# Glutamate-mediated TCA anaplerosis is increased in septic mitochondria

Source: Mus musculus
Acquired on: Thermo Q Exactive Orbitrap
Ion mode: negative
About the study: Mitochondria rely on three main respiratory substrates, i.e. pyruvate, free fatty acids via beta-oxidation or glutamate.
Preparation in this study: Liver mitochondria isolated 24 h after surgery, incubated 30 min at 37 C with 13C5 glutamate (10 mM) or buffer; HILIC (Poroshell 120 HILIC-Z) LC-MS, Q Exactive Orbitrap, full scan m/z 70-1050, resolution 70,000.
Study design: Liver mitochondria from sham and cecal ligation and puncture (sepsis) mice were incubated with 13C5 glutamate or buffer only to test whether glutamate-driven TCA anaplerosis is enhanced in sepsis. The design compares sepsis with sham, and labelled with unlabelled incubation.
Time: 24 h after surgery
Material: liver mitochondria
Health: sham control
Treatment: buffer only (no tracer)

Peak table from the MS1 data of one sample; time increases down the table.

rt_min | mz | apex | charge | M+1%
27.02 | 342.230 | 2.9e6 | 1 | 20
27.02 | 266.177 | 1.1e6 | 1 | 16
27.02 | 318.185 | 4.5e5 | 1 | 16
27.02 | 264.198 | 2.4e5 | - | -
27.05 | 343.261 | 2.3e6 | - | -
27.05 | 283.240 | 1.2e6 | 1 | 16
27.07 | 319.217 | 3.9e5 | 1 | 17
27.08 | 239.130 | 2.1e6 | 1 | 14
27.08 | 195.140 | 1.8e6 | 1 | 11
27.08 | 344.265 | 4.3e5 | - | -
27.08 | 328.214 | 2.6e5 | - | -
27.12 | 278.177 | 2.1e5 | - | -
27.13 | 100.077 | 5.6e5 | - | -
27.13 | 241.146 | 3.1e5 | - | -
27.14 | 411.288 | 2.0e5 | - | -
27.15 | 199.146 | 3.6e6 | 1 | 11
27.15 | 320.201 | 1.8e6 | - | -
27.15 | 269.188 | 1.4e6 | - | -
27.15 | 284.224 | 7.4e5 | 1 | 21
27.15 | 322.198 | 6.2e5 | 1 | 17
27.15 | 444.335 | 2.8e5 | 1 | 29
27.15 | 241.193 | 2.1e5 | - | -
27.16 | 227.177 | 8.7e5 | - | -
27.16 | 309.181 | 8.6e5 | 1 | 15
27.16 | 330.230 | 4.3e5 | 1 | 18
27.16 | 512.409 | 3.0e5 | 1 | 27
27.16 | 391.184 | 2.6e5 | - | -
27.16 | 294.172 | 2.2e5 | - | -
27.16 | 171.151 | 2.0e5 | - | -
27.17 | 181.172 | 3.3e5 | - | -
27.17 | 305.165 | 2.3e5 | - | -
27.18 | 339.303 | 2.8e6 | 1 | 21
27.18 | 183.187 | 1.1e6 | 1 | 12
27.18 | 183.140 | 7.4e5 | - | -
27.18 | 375.280 | 3.4e5 | 1 | 20
27.18 | 321.204 | 3.3e5 | - | -
27.18 | 384.244 | 2.5e5 | - | -
27.18 | 697.539 | 2.2e5 | 1 | 46
27.18 | 508.378 | 2.0e5 | 1 | 41
27.18 | 270.191 | 1.9e5 | - | -
27.19 | 399.324 | 1.8e6 | 1 | 25
27.21 | 216.161 | 5.4e5 | 1 | 13
27.22 | 298.165 | 6.8e5 | 1 | 15
27.22 | 380.168 | 2.2e5 | - | -
27.22 | 428.315 | 2.0e5 | - | -
27.24 | 353.246 | 2.0e6 | 1 | 19
27.24 | 299.235 | 1.4e6 | 1 | 16
27.24 | 435.249 | 2.0e5 | - | -
27.25 | 280.193 | 1.6e6 | 1 | 18
27.27 | 401.340 | 1.3e6 | 1 | 26
27.27 | 276.162 | 1.1e6 | 1 | 17
27.28 | 237.151 | 1.5e6 | 1 | 14
27.29 | 377.295 | 2.1e5 | - | -
27.30 | 367.262 | 3.7e5 | 1 | 22
27.30 | 302.190 | 2.4e5 | - | -
27.31 | 140.109 | 2.4e6 | 1 | 7
27.31 | 266.214 | 2.1e6 | 1 | 17
27.31 | 326.235 | 2.0e6 | 1 | 18
27.31 | 194.156 | 1.1e6 | 1 | 14
27.32 | 405.266 | 2.4e5 | 1 | 29
27.32 | 280.120 | 2.1e5 | - | -
27.33 | 169.049 | 7.8e5 | - | -
27.33 | 212.166 | 6.4e5 | 1 | 11
27.33 | 309.172 | 4.3e5 | 1 | 20
27.35 | 157.124 | 2.3e6 | 1 | 10
27.36 | 227.166 | 2.5e6 | 1 | 15
27.36 | 281.225 | 1.5e6 | 1 | 16
27.37 | 239.127 | 2.8e5 | - | -
27.39 | 341.246 | 6.4e5 | 1 | 21
27.39 | 306.209 | 4.5e5 | 1 | 16
27.40 | 256.193 | 1.7e6 | 1 | 14
27.41 | 297.219 | 2.2e5 | - | -
27.43 | 265.230 | 4.3e6 | 1 | 17
27.43 | 312.292 | 5.1e5 | 1 | 21
27.44 | 213.150 | 2.4e5 | - | -
27.45 | 467.304 | 1.1e6 | 1 | 27
27.45 | 489.285 | 2.6e5 | 1 | 30
27.46 | 407.282 | 1.6e6 | 1 | 27
27.46 | 362.246 | 5.2e5 | 1 | 23
27.46 | 396.277 | 2.3e5 | - | -
27.49 | 87.045 | 4.7e6 | - | -
27.49 | 270.209 | 3.1e5 | 1 | 18
27.50 | 295.240 | 1.1e6 | 1 | 20
27.50 | 419.293 | 3.7e5 | 1 | 25
27.53 | 290.198 | 3.9e5 | 1 | 17
27.54 | 257.177 | 6.9e5 | 1 | 16
27.55 | 275.187 | 3.4e6 | 1 | 14
27.58 | 125.098 | 2.0e6 | - | -
27.58 | 142.124 | 6.2e5 | - | -
27.58 | 205.124 | 5.3e5 | 1 | 12
27.58 | 300.219 | 3.8e5 | - | -
27.58 | 265.182 | 2.6e5 | - | -
27.58 | 309.220 | 2.2e5 | - | -
27.59 | 243.161 | 1.2e6 | 1 | 14
27.60 | 321.256 | 2.9e5 | - | -
27.60 | 499.309 | 2.1e5 | 1 | 35
27.61 | 329.250 | 9.6e5 | - | -
27.61 | 465.288 | 3.8e5 | 1 | 23
27.61 | 928.624 | 2.5e5 | 1 | 62
27.61 | 691.553 | 2.4e5 | 1 | 54
27.61 | 87.044 | 2.1e5 | - | -
27.62 | 489.285 | 1.4e6 | 1 | 31
27.62 | 815.566 | 1.1e6 | 1 | 56
27.62 | 837.548 | 4.2e5 | 1 | 45
27.62 | 443.259 | 3.7e5 | 1 | 25
27.62 | 405.266 | 2.7e5 | 1 | 29
27.63 | 268.193 | 1.2e6 | 1 | 17
27.63 | 395.330 | 7.0e5 | 1 | 24
27.63 | 201.150 | 4.4e5 | 1 | 12
27.64 | 249.151 | 6.4e5 | 1 | 19
27.64 | 775.547 | 4.4e5 | 1 | 44
27.64 | 350.196 | 2.3e5 | - | -
27.64 | 263.214 | 2.1e5 | - | -
27.64 | 430.258 | 1.9e5 | - | -
27.65 | 735.528 | 6.9e5 | 1 | 47
27.65 | 128.108 | 4.5e5 | - | -
27.65 | 757.509 | 3.6e5 | 1 | 50
27.65 | 368.259 | 3.2e5 | - | -
27.65 | 279.209 | 2.3e5 | - | -
27.66 | 449.265 | 3.5e6 | 1 | 23
27.66 | 297.219 | 3.9e5 | 1 | 19
27.67 | 531.268 | 6.0e5 | 1 | 31
27.67 | 245.188 | 3.3e5 | 1 | 16
27.68 | 312.219 | 2.2e5 | - | -
27.69 | 143.072 | 2.6e5 | - | -
27.70 | 239.127 | 2.3e6 | 1 | 13
27.70 | 295.204 | 6.5e5 | 1 | 20
27.70 | 321.131 | 5.9e5 | 1 | 13
27.71 | 263.166 | 4.9e5 | 1 | 19
27.71 | 219.125 | 4.6e5 | - | -
27.71 | 242.141 | 4.0e5 | 1 | 14
27.71 | 389.292 | 2.6e5 | - | -
27.72 | 210.151 | 4.5e6 | - | -
27.72 | 282.209 | 3.9e6 | 1 | 16
27.72 | 169.088 | 1.3e6 | 1 | 10
27.72 | 141.092 | 7.3e5 | 1 | 7
27.74 | 381.193 | 2.7e6 | 1 | 21
27.74 | 547.330 | 5.2e5 | 1 | 34
27.75 | 490.315 | 2.9e5 | - | -
27.76 | 408.311 | 1.1e6 | 1 | 23
27.76 | 321.172 | 5.6e5 | 1 | 20
27.76 | 311.170 | 2.3e5 | - | -
27.77 | 197.098 | 5.0e5 | - | -
27.77 | 222.151 | 2.0e5 | - | -
27.78 | 514.287 | 1.3e6 | 1 | 27
27.78 | 278.177 | 9.7e5 | 1 | 19
27.79 | 241.182 | 3.4e5 | - | -
27.81 | 360.240 | 2.5e5 | 1 | 23
27.82 | 447.136 | 1.2e6 | 1 | 21
27.82 | 300.219 | 4.9e5 | 1 | 16
27.82 | 194.083 | 3.5e5 | - | -
27.82 | 300.238 | 3.1e5 | - | -
27.82 | 169.124 | 3.0e5 | - | -
27.82 | 359.235 | 2.3e5 | - | -
27.83 | 392.290 | 2.2e5 | - | -
27.84 | 451.308 | 4.4e5 | 1 | 29
27.85 | 299.235 | 1.6e6 | - | -
27.89 | 235.135 | 1.9e6 | 1 | 15
27.90 | 210.151 | 4.8e6 | - | -
27.90 | 211.135 | 4.1e5 | - | -
27.90 | 324.292 | 3.4e5 | 1 | 20
27.90 | 263.166 | 2.8e5 | 1 | 24
27.91 | 227.214 | 4.8e5 | 1 | 13
27.91 | 329.246 | 3.7e5 | 1 | 21
27.92 | 343.214 | 2.5e5 | - | -
27.93 | 270.209 | 3.6e5 | 1 | 14
27.94 | 335.272 | 2.0e5 | - | -
27.96 | 662.366 | 2.3e5 | - | -
27.98 | 419.293 | 4.3e5 | 1 | 27
27.99 | 183.140 | 1.9e5 | - | -
28.00 | 344.245 | 1.8e6 | 1 | 20
28.00 | 342.230 | 3.5e5 | - | -
28.00 | 320.201 | 2.0e5 | - | -
28.01 | 87.045 | 4.4e6 | - | -
28.01 | 494.398 | 2.3e5 | 1 | 33
28.02 | 317.246 | 5.8e5 | 1 | 17
28.03 | 257.224 | 4.5e5 | 1 | 19
28.03 | 283.112 | 2.5e5 | - | -
28.04 | 467.351 | 5.9e5 | 1 | 30
28.05 | 210.151 | 4.6e6 | - | -
28.05 | 515.409 | 5.2e5 | 1 | 30
28.05 | 513.393 | 2.4e5 | - | -
28.05 | 362.282 | 2.0e5 | - | -
28.06 | 488.409 | 2.6e5 | 1 | 24
28.07 | 394.184 | 2.8e6 | 1 | 19
28.07 | 483.343 | 1.8e6 | 1 | 25
28.07 | 126.129 | 1.4e6 | 1 | 8
28.07 | 565.347 | 6.1e5 | 1 | 38
28.07 | 461.361 | 5.2e5 | 1 | 31
28.07 | 412.270 | 4.1e5 | 1 | 32
28.07 | 536.432 | 3.8e5 | 1 | 36
28.07 | 531.404 | 3.3e5 | 1 | 35
28.07 | 284.185 | 3.2e5 | - | -
28.07 | 315.155 | 2.7e5 | - | -
28.07 | 352.173 | 2.6e5 | - | -
28.07 | 476.187 | 2.4e5 | - | -
28.08 | 298.203 | 1.1e6 | - | -
28.08 | 298.165 | 4.4e5 | 1 | 20
28.08 | 514.450 | 3.3e5 | 1 | 32
28.08 | 226.182 | 3.1e5 | - | -
28.08 | 562.453 | 3.0e5 | 1 | 31
28.08 | 356.207 | 3.0e5 | - | -
28.08 | 380.168 | 2.5e5 | - | -
28.09 | 325.149 | 2.8e5 | - | -
28.09 | 751.524 | 2.6e5 | 1 | 44
28.09 | 833.458 | 2.4e5 | 1 | 48
28.10 | 483.154 | 3.0e5 | 1 | 23
28.10 | 434.177 | 2.6e5 | - | -
28.11 | 626.429 | 7.6e5 | 1 | 42
28.12 | 431.222 | 1.8e6 | 1 | 24
28.12 | 280.193 | 8.7e5 | 1 | 17
28.12 | 356.245 | 2.9e5 | - | -
28.12 | 622.398 | 2.6e5 | 1 | 42
28.12 | 254.177 | 2.1e5 | - | -
28.12 | 458.241 | 2.1e5 | - | -
28.13 | 477.249 | 9.1e5 | 1 | 24
28.13 | 531.335 | 8.8e5 | 1 | 38
28.13 | 180.104 | 1.9e5 | - | -
28.14 | 555.356 | 3.7e5 | 1 | 36
28.14 | 290.177 | 4.9e5 | 1 | 19
28.14 | 499.293 | 3.1e5 | - | -
28.14 | 250.182 | 2.0e5 | - | -
28.15 | 206.156 | 9.7e5 | - | -
28.15 | 277.146 | 7.8e5 | 1 | 18
28.15 | 284.224 | 2.9e5 | - | -
28.15 | 285.118 | 2.9e5 | - | -
28.16 | 337.287 | 2.3e6 | 1 | 22
28.16 | 315.266 | 1.2e6 | 1 | 20
28.16 | 447.272 | 3.8e5 | - | -
28.16 | 233.156 | 2.3e5 | - | -
28.18 | 393.230 | 4.3e6 | 1 | 24
28.18 | 365.246 | 5.0e5 | - | -
28.18 | 193.124 | 4.7e5 | 1 | 12
28.20 | 242.141 | 3.8e5 | - | -
28.22 | 143.072 | 3.0e5 | - | -
28.25 | 501.324 | 5.9e5 | 1 | 37
28.25 | 281.225 | 3.0e5 | 1 | 15
28.26 | 297.219 | 7.2e5 | 1 | 20
28.28 | 299.164 | 4.8e5 | - | -
28.29 | 381.277 | 1.3e6 | 1 | 22
28.29 | 359.185 | 1.3e6 | 1 | 20
28.29 | 171.140 | 9.2e5 | 1 | 11
28.29 | 215.166 | 8.6e5 | 1 | 18
28.29 | 241.182 | 4.9e5 | - | -
28.29 | 381.167 | 3.8e5 | 1 | 24
28.29 | 357.313 | 3.5e5 | 1 | 23
28.29 | 275.166 | 3.3e5 | 1 | 21
28.30 | 392.294 | 3.3e5 | - | -
28.31 | 408.311 | 3.0e5 | - | -
28.31 | 312.267 | 2.2e5 | 1 | 22
28.31 | 439.308 | 2.0e5 | 1 | 31
28.32 | 326.307 | 4.4e6 | 1 | 23
28.32 | 210.151 | 4.2e6 | - | -
28.32 | 351.266 | 5.2e5 | 1 | 25
28.33 | 271.193 | 7.4e5 | 1 | 15
28.36 | 224.166 | 3.8e5 | 1 | 15
28.36 | 451.308 | 2.8e5 | 1 | 30
28.37 | 279.245 | 5.0e5 | - | -
28.37 | 269.132 | 3.2e5 | 1 | 17
28.37 | 352.251 | 2.1e5 | - | -
28.39 | 279.209 | 2.0e5 | - | -
28.40 | 256.229 | 4.2e6 | 1 | 16
28.40 | 491.349 | 1.1e6 | 1 | 29
28.40 | 192.140 | 8.7e5 | 1 | 13
28.40 | 337.251 | 2.6e5 | 1 | 24
28.41 | 170.119 | 3.5e5 | - | -
28.41 | 243.197 | 2.7e5 | - | -
28.41 | 254.214 | 2.6e5 | - | -
28.42 | 87.045 | 4.5e6 | - | -
28.42 | 172.135 | 1.1e6 | 1 | 11
28.42 | 364.212 | 7.3e5 | 1 | 18
28.42 | 358.261 | 4.2e5 | 1 | 22
28.42 | 463.320 | 2.0e5 | 1 | 33
28.43 | 182.156 | 1.9e5 | - | -
28.44 | 272.224 | 3.5e6 | 1 | 16
28.44 | 285.127 | 2.2e6 | 1 | 16
28.44 | 401.340 | 3.6e5 | 1 | 27
28.44 | 226.182 | 3.3e5 | - | -
28.44 | 308.201 | 2.3e5 | - | -
28.45 | 365.269 | 1.8e6 | 1 | 23
28.45 | 315.138 | 2.5e5 | - | -
28.45 | 441.335 | 2.5e5 | 1 | 31
28.46 | 277.146 | 1.2e6 | 1 | 18
28.46 | 366.197 | 2.0e5 | - | -
28.48 | 239.166 | 2.7e5 | - | -
28.49 | 497.169 | 1.6e6 | - | -
28.49 | 208.099 | 6.1e5 | 1 | 12
28.49 | 249.154 | 5.2e5 | 1 | 13
28.49 | 220.084 | 4.0e5 | - | -
28.51 | 367.262 | 1.6e6 | 1 | 20
28.52 | 498.173 | 4.3e5 | - | -
28.52 | 392.294 | 3.8e5 | - | -
28.53 | 329.250 | 1.1e6 | - | -
28.53 | 445.201 | 9.9e5 | 1 | 24
28.53 | 255.225 | 5.5e5 | - | -
28.53 | 267.115 | 3.6e5 | - | -
28.53 | 534.283 | 2.1e5 | - | -
28.54 | 288.219 | 2.9e5 | - | -
28.56 | 441.335 | 3.0e5 | 1 | 28
28.56 | 255.161 | 2.8e5 | - | -
28.57 | 457.403 | 7.4e5 | 1 | 31
28.57 | 506.327 | 3.6e5 | - | -
28.57 | 330.253 | 2.5e5 | - | -
28.57 | 451.364 | 2.3e5 | - | -
28.58 | 582.370 | 3.0e5 | - | -
28.59 | 248.081 | 1.3e6 | 2 | 20
28.59 | 283.257 | 1.9e5 | - | -
28.60 | 491.348 | 4.7e5 | 1 | 31
28.60 | 311.308 | 2.8e5 | 1 | 33
28.61 | 255.227 | 1.0e6 | - | -
28.62 | 395.209 | 5.0e5 | 1 | 25
28.63 | 257.177 | 2.7e5 | - | -
28.63 | 315.138 | 2.0e5 | - | -
28.65 | 450.361 | 7.3e5 | - | -
28.65 | 308.224 | 4.6e5 | 1 | 23
28.65 | 359.293 | 2.9e5 | - | -
28.65 | 297.219 | 2.8e5 | - | -
28.66 | 367.261 | 2.9e6 | 1 | 21
28.66 | 279.209 | 1.1e6 | 1 | 16
28.66 | 353.282 | 4.8e5 | 1 | 17
28.66 | 148.053 | 2.5e5 | - | -
28.66 | 413.304 | 2.1e5 | 1 | 36
28.66 | 357.241 | 2.1e5 | - | -
28.66 | 150.002 | 2.0e5 | - | -
28.67 | 255.241 | 1.1e6 | 1 | 17
28.67 | 255.240 | 5.5e5 | - | -
28.67 | 128.108 | 4.1e5 | - | -
28.67 | 498.291 | 4.1e5 | 1 | 29
28.67 | 299.271 | 4.0e5 | - | -
28.67 | 223.182 | 2.7e5 | - | -
28.67 | 214.146 | 2.2e5 | - | -
28.67 | 553.460 | 2.2e5 | 1 | 42
28.68 | 309.154 | 1.6e6 | 1 | 15
28.68 | 385.224 | 4.4e5 | 1 | 22
28.69 | 255.199 | 3.3e5 | - | -
28.69 | 320.224 | 2.9e5 | - | -
28.69 | 183.140 | 2.2e5 | - | -
28.71 | 276.161 | 5.9e5 | 1 | 19
28.71 | 204.176 | 5.2e5 | 1 | 21
28.72 | 302.235 | 1.8e6 | 1 | 18
28.72 | 561.489 | 4.7e5 | - | -
28.72 | 266.214 | 2.6e5 | - | -
28.74 | 256.245 | 3.1e5 | - | -
28.74 | 311.224 | 2.7e5 | - | -
28.75 | 140.108 | 5.1e5 | - | -
28.75 | 298.203 | 5.1e5 | - | -
28.75 | 210.151 | 4.1e6 | - | -
28.75 | 281.225 | 2.4e5 | - | -
28.76 | 255.227 | 1.9e6 | - | -
28.76 | 313.239 | 9.2e5 | 1 | 21
28.76 | 457.282 | 5.7e5 | 1 | 23
28.76 | 427.319 | 2.0e5 | - | -
28.77 | 265.130 | 3.0e5 | - | -
28.77 | 287.224 | 2.3e5 | - | -
28.78 | 253.143 | 6.9e5 | 1 | 15
28.78 | 331.240 | 1.9e5 | - | -
28.79 | 419.241 | 1.2e6 | - | -
28.80 | 451.308 | 4.6e5 | - | -
28.80 | 192.140 | 2.7e5 | - | -
28.81 | 249.151 | 2.9e6 | 1 | 15
28.81 | 248.167 | 1.1e6 | 1 | 17
28.81 | 256.230 | 5.3e5 | - | -
28.81 | 540.510 | 3.4e5 | 1 | 25
28.81 | 653.621 | 3.1e5 | 1 | 43
28.81 | 258.244 | 2.4e5 | - | -
28.81 | 562.492 | 2.2e5 | - | -
28.82 | 252.198 | 3.4e5 | - | -
28.82 | 255.217 | 2.4e5 | - | -
28.82 | 487.344 | 2.1e5 | - | -
28.82 | 535.464 | 2.0e5 | - | -
28.83 | 284.224 | 3.0e5 | - | -
28.84 | 291.161 | 2.1e6 | 1 | 20
28.84 | 256.193 | 6.5e5 | 1 | 21
28.84 | 288.219 | 2.9e5 | - | -
28.85 | 539.506 | 9.1e5 | - | -
28.85 | 295.138 | 5.7e5 | 1 | 26
28.85 | 255.246 | 4.4e5 | - | -
28.85 | 424.356 | 2.2e5 | - | -
28.85 | 293.177 | 2.0e5 | - | -
28.85 | 255.213 | 1.9e5 | - | -
28.86 | 371.329 | 5.6e5 | 1 | 26
28.86 | 384.240 | 4.8e5 | - | -
28.86 | 323.221 | 3.9e5 | 1 | 26
28.86 | 615.460 | 3.6e5 | 1 | 36
28.86 | 381.264 | 2.1e5 | - | -
28.87 | 279.197 | 2.5e6 | 1 | 17
28.87 | 529.449 | 3.6e5 | - | -
28.88 | 309.256 | 1.1e6 | 1 | 21
28.88 | 601.525 | 4.1e5 | - | -
28.88 | 777.583 | 3.9e5 | - | -
28.88 | 540.465 | 3.6e5 | - | -
28.88 | 351.222 | 2.7e5 | - | -
28.88 | 437.327 | 2.4e5 | - | -
28.89 | 512.479 | 2.2e6 | - | -
28.89 | 255.241 | 2.1e6 | 1 | 18
28.89 | 588.513 | 4.7e5 | - | -
28.89 | 258.244 | 3.1e5 | - | -
28.89 | 631.350 | 3.0e5 | - | -
28.90 | 498.291 | 1.9e6 | 1 | 30
28.90 | 256.230 | 5.3e5 | - | -
